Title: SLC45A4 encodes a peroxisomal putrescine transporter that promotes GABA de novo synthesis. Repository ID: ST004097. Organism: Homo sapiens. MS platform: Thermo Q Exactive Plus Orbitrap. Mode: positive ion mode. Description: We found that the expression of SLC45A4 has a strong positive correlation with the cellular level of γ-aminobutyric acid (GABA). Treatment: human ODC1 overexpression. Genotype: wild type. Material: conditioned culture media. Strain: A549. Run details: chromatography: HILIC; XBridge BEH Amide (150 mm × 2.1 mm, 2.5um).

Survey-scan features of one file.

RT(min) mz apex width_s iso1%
8.93 96.056 5.5e4 366 -
8.95 178.009 1.4e5 17 -
8.96 119.086 5.1e4 4 -
8.96 150.113 4.0e4 66 -
8.97 200.237 3.8e4 51 -
8.99 167.049 5.7e4 65 -
9.00 317.209 4.5e4 109 -
9.01 280.954 4.7e4 36 -
9.01 199.991 3.9e4 12 -
9.03 124.097 4.4e4 66 -
9.03 262.982 7.9e4 35 -
9.03 119.086 4.3e4 4 -
9.04 241.050 1.4e5 61 -
9.06 355.012 3.8e4 5 -
9.06 103.132 4.7e4 288 -
9.09 116.090 5.3e4 136 -
9.11 222.005 1.4e5 69 -
9.11 144.928 6.7e4 39 -
9.11 184.046 4.2e4 55 -
9.12 119.086 4.6e4 5 -
9.13 247.004 3.8e4 23 -
9.15 200.023 2.0e5 62 -
9.15 265.177 9.2e4 76 -
9.18 134.118 4.8e4 87 -
9.18 100.051 5.7e4 239 -
9.18 180.978 5.1e4 36 -
9.23 119.086 4.4e4 3 -
9.23 186.995 7.5e4 37 -
9.24 158.097 4.2e4 62 -
9.24 481.317 4.0e4 26 -
9.24 540.330 3.9e4 4 -
9.30 139.012 4.1e4 28 -
9.32 180.095 4.5e4 177 -
9.32 184.889 8.1e4 39 -
9.32 205.143 4.4e4 66 -
9.32 227.128 4.3e4 7 -
9.34 120.102 4.0e4 63 -
9.37 142.948 4.4e4 71 -
9.37 385.210 4.1e4 15 -
9.38 189.073 1.6e5 74 -
9.38 160.097 4.9e4 121 -
9.38 141.066 6.4e4 595 -
9.39 342.176 4.6e4 17 -
9.40 366.139 5.0e4 115 -
9.40 117.030 5.0e4 201 -
9.40 271.079 4.8e4 12 -
9.40 114.067 4.1e4 20 -
9.42 116.046 1.4e5 27 -
9.43 370.244 3.8e4 3 -
9.44 298.150 6.2e4 49 -
9.45 284.134 4.3e4 14 -
9.45 84.056 4.1e4 14 -
9.45 228.983 3.9e4 6 -
9.47 158.067 4.4e4 20 -
9.48 278.212 4.4e4 74 -
9.48 320.035 7.7e4 8 -
9.48 226.034 6.2e4 19 -
9.49 298.053 1.5e5 9 -
9.49 327.141 1.4e5 10 -
9.49 264.846 7.2e4 6 -
9.49 191.091 5.1e4 155 -
9.49 245.063 5.0e4 9 -
9.49 108.056 4.4e4 55 -
9.49 143.082 4.3e4 99 -
9.49 215.053 4.1e4 7 -
9.50 237.133 4.5e4 190 -
9.50 201.037 4.4e4 5 -
9.51 129.077 2.0e5 482 -
9.51 131.057 4.8e4 87 -
9.51 131.082 4.3e4 77 -
9.51 178.072 4.3e4 16 -
9.51 206.139 1.2e5 708 -
9.51 392.264 1.2e5 28 -
9.51 222.062 1.1e5 25 -
9.51 162.076 1.0e5 42 -
9.51 284.870 9.0e4 24 -
9.51 328.212 4.5e4 60 -
9.51 227.128 4.3e4 37 -
9.51 180.894 4.1e4 4 -
9.51 95.024 3.9e4 3 -
9.52 406.280 1.3e5 33 -
9.52 249.073 1.1e5 18 -
9.52 126.066 5.9e4 70 -
9.52 144.934 5.5e4 12 -
9.52 206.129 4.6e4 156 -
9.52 380.255 4.4e4 13 -
9.52 164.092 5.1e4 112 -
9.52 230.139 4.4e4 232 -
9.52 103.039 4.4e4 28 -
9.52 222.149 4.0e4 51 -
9.52 197.128 4.0e4 6 -
9.52 323.197 4.0e4 10 -
9.53 315.123 1.3e5 97 -
9.53 399.250 8.0e4 50 -
9.53 250.057 7.4e4 15 -
9.53 240.108 6.0e4 19 -
9.53 164.079 5.7e4 211 -
9.53 153.103 4.8e4 399 -
9.53 282.118 4.4e4 249 -
9.53 564.359 3.9e4 4 -
9.53 196.082 3.9e4 6 -
9.54 224.128 1.8e5 221 -
9.54 294.155 1.8e5 205 -
9.54 382.837 1.3e5 7 -
9.54 183.051 1.3e5 36 -
9.54 195.114 1.0e5 524 -
9.54 371.316 9.7e4 198 -
9.54 419.316 6.8e4 44 -
9.54 226.144 6.3e4 546 -
9.54 188.092 5.1e4 76 -
9.54 220.916 5.1e4 11 -
9.54 157.050 5.0e4 211 -
9.54 481.317 4.5e4 8 -
9.54 266.160 4.3e4 31 -
9.54 109.102 4.0e4 9 -
9.54 150.113 3.9e4 5 -
9.54 268.176 3.8e4 15 -
9.54 154.086 3.8e4 8 -
9.54 85.040 5.5e4 98 -
9.54 256.264 4.8e4 39 -
9.54 112.076 4.5e4 91 -
9.54 284.185 3.9e4 12 -
9.54 202.107 3.8e4 5 -
9.55 203.092 4.5e4 74 -
9.55 182.081 4.4e4 24 -
9.55 173.067 4.4e4 19 -
9.55 388.342 8.4e4 60 -
9.55 264.884 5.4e4 8 -
9.55 276.196 5.3e4 6 -
9.55 437.815 5.1e4 5 -
9.55 309.217 4.8e4 37 -
9.55 267.195 3.8e4 9 -
9.56 137.983 2.1e5 6 -
9.56 278.862 1.3e5 8 -
9.56 252.977 1.1e5 5 -
9.56 184.035 8.6e4 8 -
9.56 185.081 4.5e4 25 -
9.56 432.859 4.0e4 4 -
9.57 240.906 8.2e4 8 -
9.57 133.028 6.1e4 5 -
9.57 228.123 4.1e4 19 -
9.57 185.019 3.9e4 2 -
9.57 231.063 1.9e5 236 -
9.57 200.128 1.7e5 102 -
9.57 158.913 1.4e5 11 -
9.57 138.030 7.5e4 41 -
9.57 377.882 4.4e4 4 -
9.57 148.080 4.4e4 13 -
9.57 280.191 4.3e4 3 -
9.57 244.264 3.9e4 62 -
9.57 185.117 3.8e4 8 -
9.57 208.133 3.8e4 4 -
9.58 243.064 5.6e4 60 -
9.58 237.159 5.0e4 9 -
9.58 404.249 4.0e4 4 -
9.58 244.227 3.9e4 29 -
9.58 344.157 7.0e4 209 -
9.58 210.113 4.9e4 67 -
9.58 198.062 4.4e4 15 -
9.58 154.123 4.1e4 27 -
9.59 167.107 4.4e4 33 -
9.59 199.046 4.1e4 9 -
9.60 158.056 6.3e4 22 -
9.60 183.077 4.2e4 35 -
9.60 326.196 4.0e4 17 -
9.61 140.046 8.5e4 31 -
9.61 442.147 5.8e4 6 -
9.61 179.118 5.1e4 84 -
9.61 142.086 4.8e4 31 -
9.61 97.065 4.4e4 51 -
9.62 256.154 4.5e4 40 -
9.62 302.269 4.2e4 12 -
9.62 168.066 3.9e4 13 -
9.62 178.072 3.9e4 5 -
9.63 198.185 4.8e4 100 -
9.63 297.217 1.2e5 89 -
9.63 124.097 4.4e4 22 -
9.63 240.131 4.0e4 53 -
9.64 298.101 1.6e5 7 -
9.64 106.050 4.8e4 21 -
9.64 227.175 4.4e4 24 -
9.64 272.258 3.9e4 7 -
9.65 182.067 9.4e4 572 -
9.65 175.108 4.0e4 15 -
9.66 203.068 1.8e5 53 -
9.66 231.098 5.9e4 6 -
9.66 201.037 5.6e4 14 -
9.66 253.080 4.4e4 6 -
9.66 206.067 5.2e4 461 -
9.66 184.097 4.0e4 11 -
9.67 206.102 5.0e4 34 -
9.67 287.110 4.4e4 7 -
9.67 174.149 4.2e4 147 -
9.67 215.053 4.1e4 10 -
9.67 302.196 3.9e4 10 -
9.67 183.113 3.8e4 13 -
9.69 113.054 4.5e4 67 -
9.70 235.154 4.1e4 5 -
9.70 481.317 4.1e4 24 -
9.70 241.050 4.1e4 14 -
